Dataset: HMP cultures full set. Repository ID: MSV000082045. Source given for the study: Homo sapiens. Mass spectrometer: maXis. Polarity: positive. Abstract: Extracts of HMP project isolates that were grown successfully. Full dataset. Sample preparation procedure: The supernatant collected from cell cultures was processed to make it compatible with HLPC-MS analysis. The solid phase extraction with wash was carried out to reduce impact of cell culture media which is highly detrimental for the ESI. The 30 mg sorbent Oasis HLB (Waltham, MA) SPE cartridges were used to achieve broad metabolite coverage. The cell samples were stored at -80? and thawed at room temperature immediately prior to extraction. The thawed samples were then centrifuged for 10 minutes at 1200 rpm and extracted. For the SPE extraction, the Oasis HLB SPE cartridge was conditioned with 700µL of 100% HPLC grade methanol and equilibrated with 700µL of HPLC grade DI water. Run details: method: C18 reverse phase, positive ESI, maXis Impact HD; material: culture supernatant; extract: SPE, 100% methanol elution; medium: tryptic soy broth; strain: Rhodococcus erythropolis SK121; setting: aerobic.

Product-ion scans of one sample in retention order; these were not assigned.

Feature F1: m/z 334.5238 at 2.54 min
mzs = [86.0479, 125.0045, 156.0232, 166.9973, 183.0598, 184.0162, 194.9794, 201.0242, 202.0271, 211.9995, 229.0080, 229.0432, 308.9956, 326.0149];
intensities = [34, 9, 12, 15, 8, 12, 9, 100, 12, 52, 7, 46, 9, 7];

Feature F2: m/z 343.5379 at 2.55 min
mzs = [86.0470, 112.0278, 116.0080, 120.0170, 127.0212, 142.0248, 156.0150, 169.0249, 186.0435, 197.0080, 214.0266, 229.0428, 230.0439, 311.0289];
intensities = [22, 13, 12, 12, 11, 25, 11, 19, 14, 8, 29, 100, 14, 11];

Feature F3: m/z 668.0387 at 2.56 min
mzs = [86.0474, 166.9970, 184.0155, 194.9795, 201.0237, 211.9985, 229.0429, 230.0453, 239.0219, 308.9953, 326.0131, 440.0379, 441.0410, 668.0387];
intensities = [6, 13, 13, 7, 13, 40, 73, 8, 6, 13, 6, 100, 25, 11];

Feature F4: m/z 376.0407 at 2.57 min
mzs = [86.0475, 120.0167, 183.0576, 217.0260, 229.0416, 230.0438, 245.0073, 246.0093, 376.0404];
intensities = [5, 39, 4, 21, 100, 13, 19, 4, 33];

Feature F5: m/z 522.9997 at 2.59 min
mzs = [116.0084, 120.0167, 136.0048, 217.0253, 233.0127, 245.0068, 260.9949, 261.9971, 263.0094, 360.0157, 361.0160, 407.9932, 408.9954, 522.9999];
intensities = [24, 52, 57, 26, 30, 20, 53, 8, 40, 27, 7, 45, 10, 100];

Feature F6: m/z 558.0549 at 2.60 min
mzs = [171.0617, 199.0437, 263.0087, 264.0114, 360.0153, 361.0177];
intensities = [5, 5, 32, 5, 100, 33];

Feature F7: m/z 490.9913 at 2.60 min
mzs = [103.9955, 116.0084, 120.0165, 181.0052, 201.0045, 217.0258, 228.9858, 229.0402, 245.0069, 263.0081, 360.0154, 375.9848, 376.9866, 490.9929];
intensities = [34, 30, 63, 9, 19, 25, 38, 28, 27, 47, 34, 88, 18, 100];

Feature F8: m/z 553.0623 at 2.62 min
mzs = [86.0468, 155.0379, 200.0384, 228.0198, 229.0401, 230.0429, 263.0081, 326.0463, 327.0492, 360.0142];
intensities = [5, 5, 13, 5, 37, 4, 21, 100, 16, 34];

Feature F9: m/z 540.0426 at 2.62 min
mzs = [86.0467, 141.0291, 155.0375, 183.0203, 183.0557, 200.0382, 201.0406, 211.0385, 215.0312, 216.0329, 228.0208, 308.0425, 316.0320, 537.0375];
intensities = [19, 8, 11, 7, 13, 65, 7, 10, 100, 11, 19, 7, 8, 7];

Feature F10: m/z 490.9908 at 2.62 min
mzs = [103.9953, 116.0076, 120.0163, 181.0063, 201.0051, 217.0238, 228.9860, 229.0406, 245.0058, 263.0082, 360.0139, 375.9832, 376.9871, 490.9901];
intensities = [33, 28, 73, 11, 25, 27, 39, 28, 23, 50, 32, 85, 15, 100];

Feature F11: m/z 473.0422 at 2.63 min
mzs = [120.0160, 217.0237, 229.0398, 230.0421, 245.0065, 376.0364, 473.0433];
intensities = [6, 16, 100, 10, 10, 8, 14];

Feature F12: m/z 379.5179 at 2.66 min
mzs = [83.9950, 101.9975, 118.0217, 120.0153, 143.0423, 171.0251, 199.0063, 217.0230, 226.9875, 229.0018, 245.0056, 268.0305, 326.0088, 344.0094];
intensities = [33, 59, 100, 55, 75, 49, 32, 79, 75, 41, 86, 57, 29, 80];

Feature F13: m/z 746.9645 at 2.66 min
mzs = [129.0321, 130.0155, 147.0342, 215.0294, 217.0219, 226.0391, 229.0387, 231.9459, 244.0412, 245.0439, 259.9277, 356.9312, 530.0330, 746.9641];
intensities = [3, 3, 7, 3, 2, 3, 3, 10, 20, 2, 2, 4, 3, 100];

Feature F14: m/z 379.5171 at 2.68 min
mzs = [101.9959, 118.0227, 120.0148, 143.0427, 171.0238, 199.0063, 217.0203, 226.9863, 229.0039, 229.0377, 245.0036, 268.0313, 326.0078, 344.0070];
intensities = [36, 100, 41, 71, 54, 39, 79, 39, 39, 54, 62, 36, 25, 50];

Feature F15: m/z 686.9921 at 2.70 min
mzs = [120.0164, 166.9955, 184.9981, 188.9900, 211.9953, 216.9719, 217.9809, 229.0393, 230.0417, 287.9762, 440.0323, 533.9558, 684.0312, 685.0291];
intensities = [12, 14, 10, 9, 16, 24, 9, 100, 14, 11, 32, 9, 10, 18];

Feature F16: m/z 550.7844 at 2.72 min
mzs = [120.0742, 136.0688, 155.0752, 183.1426, 213.0818, 215.1335, 217.1279, 230.1084, 231.1104, 235.1385, 263.1319, 326.2012, 337.2177, 365.2122];
intensities = [10, 29, 17, 11, 8, 12, 13, 100, 11, 15, 10, 11, 12, 20];

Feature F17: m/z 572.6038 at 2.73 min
mzs = [98.0977, 116.1177, 120.1296, 126.1060, 169.2065, 187.1892, 197.2152, 217.2290, 245.2376, 279.2953, 376.3948, 473.4901, 474.4935, 572.6041];
intensities = [10, 24, 24, 10, 35, 16, 59, 33, 14, 18, 33, 100, 28, 82];

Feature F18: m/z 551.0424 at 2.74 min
mzs = [116.1169, 136.1323, 155.1474, 183.2293, 215.2330, 217.2304, 229.2562, 230.2161, 231.2035, 235.2496, 245.2263, 326.3524, 337.3749, 365.3825];
intensities = [10, 28, 21, 19, 34, 18, 17, 100, 13, 17, 19, 30, 13, 19];

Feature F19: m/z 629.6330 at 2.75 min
mzs = [116.1132, 127.1353, 155.1438, 183.2240, 211.2305, 217.2212, 229.2500, 245.2316, 328.3629, 329.3677, 383.3924, 512.5042, 627.6185, 629.6339];
intensities = [15, 40, 43, 46, 19, 15, 32, 13, 100, 16, 18, 13, 21, 79];

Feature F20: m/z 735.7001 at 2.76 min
mzs = [116.1113, 120.1219, 136.1245, 185.2355, 213.2060, 217.2180, 229.2410, 245.2245, 263.2407, 360.3358, 361.3383, 523.4650, 620.5895, 735.6999];
intensities = [22, 22, 40, 17, 63, 56, 19, 44, 18, 100, 23, 28, 17, 34];

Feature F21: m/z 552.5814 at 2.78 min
mzs = [86.1212, 183.2146, 211.2207, 229.2382, 230.2419, 324.3487, 325.3513, 326.3285, 342.3664, 439.4554, 552.5812];
intensities = [19, 28, 32, 100, 12, 29, 5, 5, 14, 9, 92];

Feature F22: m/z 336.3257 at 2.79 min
mzs = [86.1189, 98.0876, 120.1166, 121.1207, 126.0936, 132.1422, 167.1712, 171.2047, 183.1918, 195.1769, 199.2113, 217.2049, 296.2984, 314.2918];
intensities = [52, 8, 100, 9, 9, 34, 7, 30, 22, 11, 18, 8, 15, 7];

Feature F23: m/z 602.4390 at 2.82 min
mzs = [116.0991, 120.1102, 167.1267, 217.1940, 218.1965, 229.2181, 245.1976, 263.2149, 340.2305, 360.2968, 361.2992, 459.3401, 460.3421, 487.3448];
intensities = [50, 42, 35, 89, 14, 14, 50, 15, 86, 100, 22, 60, 14, 39];

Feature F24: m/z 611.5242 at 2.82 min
mzs = [86.1143, 120.1104, 169.1790, 195.1673, 197.1830, 217.1944, 229.2199, 245.1833, 246.1865, 296.2813, 342.2782, 395.3805, 455.3954, 583.4959];
intensities = [17, 12, 31, 8, 26, 10, 24, 100, 9, 18, 12, 11, 10, 13];

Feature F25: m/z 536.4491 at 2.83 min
mzs = [229.2134, 326.2928, 327.2958];
intensities = [23, 100, 17];

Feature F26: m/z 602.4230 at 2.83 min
mzs = [116.0954, 120.1070, 167.1206, 217.1883, 229.2117, 245.1908, 263.2068, 340.2210, 341.2262, 360.2860, 361.2917, 459.3277, 460.3315, 487.3293];
intensities = [51, 23, 30, 80, 18, 46, 23, 71, 16, 100, 20, 41, 11, 27];

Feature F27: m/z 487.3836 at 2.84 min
mzs = [86.1116, 87.1158, 116.0954, 117.0993, 120.1063, 229.2136, 231.1720, 263.2074];
intensities = [58, 4, 100, 5, 21, 23, 9, 7];

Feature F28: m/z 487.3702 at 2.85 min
mzs = [84.0567, 86.1093, 116.0923, 117.0943, 120.1037, 183.1891, 229.2066, 230.2120, 231.1667, 263.2014, 372.2800, 487.3731];
intensities = [5, 73, 100, 5, 34, 6, 59, 8, 13, 7, 5, 4];

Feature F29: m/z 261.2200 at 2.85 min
mzs = [86.1090, 105.0906, 113.0563, 114.0782, 120.1046, 121.1080, 136.1022, 154.1071, 188.1853, 210.1580, 216.1844, 233.2205, 234.2329, 261.2181];
intensities = [35, 5, 7, 6, 98, 6, 8, 6, 21, 8, 12, 16, 7, 100];

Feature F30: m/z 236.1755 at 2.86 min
mzs = [103.0740, 120.1007, 135.0802, 166.1183, 167.1252];
intensities = [9, 100, 7, 53, 13];

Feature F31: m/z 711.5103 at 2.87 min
mzs = [86.1070, 120.1009, 171.1464, 181.1325, 199.1452, 227.1482, 245.1740, 278.2073, 298.2385, 344.2531, 345.2557, 428.3048, 496.4191, 583.4437];
intensities = [21, 19, 14, 13, 32, 27, 13, 15, 28, 100, 15, 40, 29, 15];

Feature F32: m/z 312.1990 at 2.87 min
mzs = [129.0901, 146.0844, 156.1099, 167.1052, 168.1142, 180.1158, 188.1061, 194.1360, 194.1537, 237.2063, 265.2098, 295.1686, 296.1723, 312.1990];
intensities = [8, 8, 24, 5, 5, 9, 8, 13, 16, 11, 5, 47, 6, 100];

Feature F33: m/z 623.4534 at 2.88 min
mzs = [212.1389, 229.1946, 230.1985, 281.2001, 309.2003, 326.2678, 395.2645, 440.3295, 606.4240, 607.4266];
intensities = [19, 100, 12, 20, 9, 4, 17, 13, 24, 7];

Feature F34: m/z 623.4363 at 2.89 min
mzs = [212.1331, 229.1883, 230.1915, 281.1915, 309.1913, 326.2567, 395.2538, 440.3173, 447.2939, 606.4078, 607.4088];
intensities = [17, 100, 12, 18, 10, 6, 15, 12, 4, 23, 7];

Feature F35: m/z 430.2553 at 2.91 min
mzs = [86.0993, 169.1523, 174.0773, 197.1513, 202.0765, 229.1823, 230.1843, 271.1459, 299.1440, 395.3140];
intensities = [4, 10, 28, 9, 10, 100, 8, 4, 23, 5];

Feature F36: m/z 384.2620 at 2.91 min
mzs = [85.0688, 86.1003, 126.1023, 154.1026, 155.0983, 169.1536, 207.1353, 215.1644, 216.1680, 239.1674, 240.1677, 267.1672, 268.1707, 384.2604];
intensities = [7, 5, 8, 25, 4, 5, 6, 56, 5, 29, 5, 100, 11, 7];

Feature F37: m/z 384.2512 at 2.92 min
mzs = [86.0965, 87.1003, 114.0968, 116.0780, 126.0970, 154.0979, 207.1331, 215.1572, 239.1611, 267.1585, 268.1606, 338.2422, 366.2429, 384.2519];
intensities = [39, 7, 6, 10, 10, 16, 9, 86, 35, 100, 15, 7, 8, 6];

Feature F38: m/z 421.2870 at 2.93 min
mzs = [136.1078, 151.1340, 152.1359, 169.1464, 179.1325, 207.1312, 208.1332, 215.1589, 216.1607, 229.1751];
intensities = [5, 77, 6, 6, 13, 100, 10, 71, 7, 4];

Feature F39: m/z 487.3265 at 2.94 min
mzs = [116.0734, 130.0703, 132.0854, 188.1547, 189.1580, 215.1529, 216.1575, 229.1470, 245.1818, 272.1760, 273.1786, 374.2341, 375.2382, 487.3285];
intensities = [11, 11, 65, 73, 10, 100, 12, 25, 32, 9, 61, 50, 9, 61];

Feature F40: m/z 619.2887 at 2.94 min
mzs = [86.0951, 116.0730, 217.1459, 229.1694, 230.1267, 232.0795, 245.1443, 329.1391, 357.1370, 358.1391, 359.1354, 360.2146, 476.2188, 504.2160];
intensities = [5, 29, 11, 10, 5, 22, 9, 14, 100, 24, 6, 10, 7, 15];

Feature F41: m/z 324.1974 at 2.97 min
mzs = [121.0760, 132.0796, 137.0693, 150.0773, 151.0850, 151.1216, 169.1273, 178.0703, 179.1188, 180.1258, 207.1139, 208.1193, 295.1643, 324.1982];
intensities = [5, 2, 14, 9, 6, 15, 2, 4, 39, 5, 21, 4, 2, 100];

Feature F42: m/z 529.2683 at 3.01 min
mzs = [130.0602, 227.1174, 228.1211, 229.1550, 255.1127, 256.1147, 283.1073, 284.1121, 380.1620];
intensities = [37, 77, 11, 31, 100, 13, 53, 8, 12];

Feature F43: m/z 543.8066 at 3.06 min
mzs = [86.0882, 116.0664, 117.0697, 120.0500, 120.0767, 148.0438, 215.1323, 217.1336, 229.1530, 230.1583, 233.1400, 234.1410, 261.1391, 358.1917];
intensities = [15, 100, 6, 24, 13, 7, 8, 12, 44, 7, 30, 9, 13, 11];

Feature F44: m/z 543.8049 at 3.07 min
mzs = [86.0909, 116.0651, 120.0508, 120.0721, 132.0949, 169.1285, 215.1362, 217.1336, 229.1542, 233.1400, 261.1362, 342.1788, 473.2774, 493.3197];
intensities = [12, 100, 10, 15, 9, 16, 8, 15, 31, 25, 17, 12, 16, 8];

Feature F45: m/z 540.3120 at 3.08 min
mzs = [86.0887, 116.0648, 120.0767, 132.0975, 152.0685, 169.1293, 215.1366, 223.1436, 233.1376, 251.1365, 279.1338, 295.1890, 342.1815, 473.2797];
intensities = [78, 70, 60, 53, 54, 100, 40, 80, 55, 62, 44, 63, 40, 65];

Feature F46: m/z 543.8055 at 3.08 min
mzs = [86.0895, 116.0653, 120.0752, 132.0962, 169.1309, 180.1003, 195.1103, 197.1252, 215.1359, 223.1412, 251.1376, 279.1353, 473.2773, 541.2707];
intensities = [44, 73, 44, 39, 58, 67, 23, 30, 29, 100, 67, 59, 67, 27];

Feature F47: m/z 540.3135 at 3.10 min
mzs = [86.0902, 116.0655, 120.0773, 132.0982, 169.1312, 180.0969, 215.1377, 223.1434, 251.1371, 279.1349, 295.1893, 395.2683, 409.2081, 473.2746];
intensities = [64, 31, 47, 30, 46, 33, 26, 50, 100, 57, 29, 26, 31, 98];

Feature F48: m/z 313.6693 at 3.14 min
mzs = [86.0899, 116.0664, 132.0479, 161.0493, 178.0596, 179.0608, 183.1469, 188.0422, 206.0554, 273.1351, 274.1392, 277.2111, 301.1294, 302.1347];
intensities = [15, 54, 7, 6, 100, 9, 12, 7, 47, 82, 13, 8, 63, 8];

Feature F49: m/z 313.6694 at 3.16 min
mzs = [86.0906, 116.0652, 120.0767, 178.0574, 179.0643, 183.1448, 200.1643, 206.0553, 231.0905, 273.1371, 274.1328, 282.1683, 301.1322, 302.1312];
intensities = [20, 90, 12, 81, 11, 13, 18, 52, 11, 100, 15, 9, 28, 19];

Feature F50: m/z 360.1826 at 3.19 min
mzs = [86.0894, 103.0331, 141.0649, 156.0758, 168.0780, 185.0783, 270.1470, 282.1477, 283.1568, 296.1620, 300.1596, 301.1616, 314.1826, 360.1828];
intensities = [25, 20, 36, 37, 21, 24, 100, 48, 25, 29, 67, 25, 37, 86];

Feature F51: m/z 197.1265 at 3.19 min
mzs = [95.0913, 98.0537, 101.1018, 120.0765, 121.0298, 124.1045, 130.0832, 141.1322, 154.0595, 169.1325, 173.0819, 179.1430, 184.0595, 197.1268];
intensities = [4, 11, 4, 15, 7, 6, 6, 4, 6, 7, 15, 4, 4, 100];

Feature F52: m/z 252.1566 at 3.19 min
mzs = [86.0926, 93.0678, 110.0651, 116.0584, 154.0852, 166.0863, 168.0811, 184.0763, 205.0733, 213.0012, 215.0217, 229.0869, 238.1295, 252.1560];
intensities = [6, 9, 15, 7, 6, 9, 5, 5, 5, 5, 8, 9, 6, 100];

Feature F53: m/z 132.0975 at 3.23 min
mzs = [86.0898, 106.0235, 116.0665, 117.9531, 132.0972];
intensities = [100, 10, 15, 7, 57];

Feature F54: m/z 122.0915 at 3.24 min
mzs = [79.0472, 90.9393, 103.0478, 105.0643, 122.0910];
intensities = [7, 5, 7, 100, 18];

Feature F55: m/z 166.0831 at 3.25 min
mzs = [82.0571, 84.9503, 93.0643, 97.0938, 103.0482, 105.0366, 120.0753, 121.9095, 123.0327, 124.0847, 138.1238, 139.1228, 147.0417, 166.0838];
intensities = [15, 9, 5, 6, 8, 5, 100, 7, 5, 6, 14, 5, 5, 19];

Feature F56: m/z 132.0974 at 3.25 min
mzs = [86.0887, 90.9379, 103.0491, 104.0476, 116.0679, 132.0981];
intensities = [100, 12, 9, 10, 9, 51];

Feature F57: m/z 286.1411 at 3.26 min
mzs = [90.9689, 112.0734, 116.0660, 147.1151, 171.1088, 173.1536, 193.0823, 203.0312, 207.0863, 219.0173, 231.0747, 237.1249, 240.9548, 249.0957];
intensities = [41, 59, 62, 47, 100, 45, 41, 45, 70, 65, 41, 45, 45, 45];

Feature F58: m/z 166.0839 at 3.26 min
mzs = [82.0578, 83.0617, 84.9521, 93.0608, 96.0755, 111.1109, 112.1156, 120.0753, 120.9737, 125.9803, 138.1216, 139.1171, 162.0060, 166.0846];
intensities = [33, 15, 32, 8, 18, 16, 18, 100, 8, 10, 45, 10, 9, 19];

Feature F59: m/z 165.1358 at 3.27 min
mzs = [82.0588, 84.9500, 95.0835, 96.0740, 100.0368, 111.1099, 119.0784, 120.0761, 138.1233, 139.1238, 141.0794, 142.0191, 156.0258, 165.1331];
intensities = [40, 12, 12, 39, 12, 35, 13, 100, 39, 17, 16, 13, 17, 13];

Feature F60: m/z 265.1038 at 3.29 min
mzs = [84.0375, 86.0904, 87.0934, 113.0605, 120.0761, 166.0553, 166.0855, 167.0928, 221.1030, 223.0582, 241.0927, 244.0616, 263.1674, 265.1043];
intensities = [4, 7, 5, 4, 10, 6, 15, 5, 5, 8, 6, 5, 5, 100];
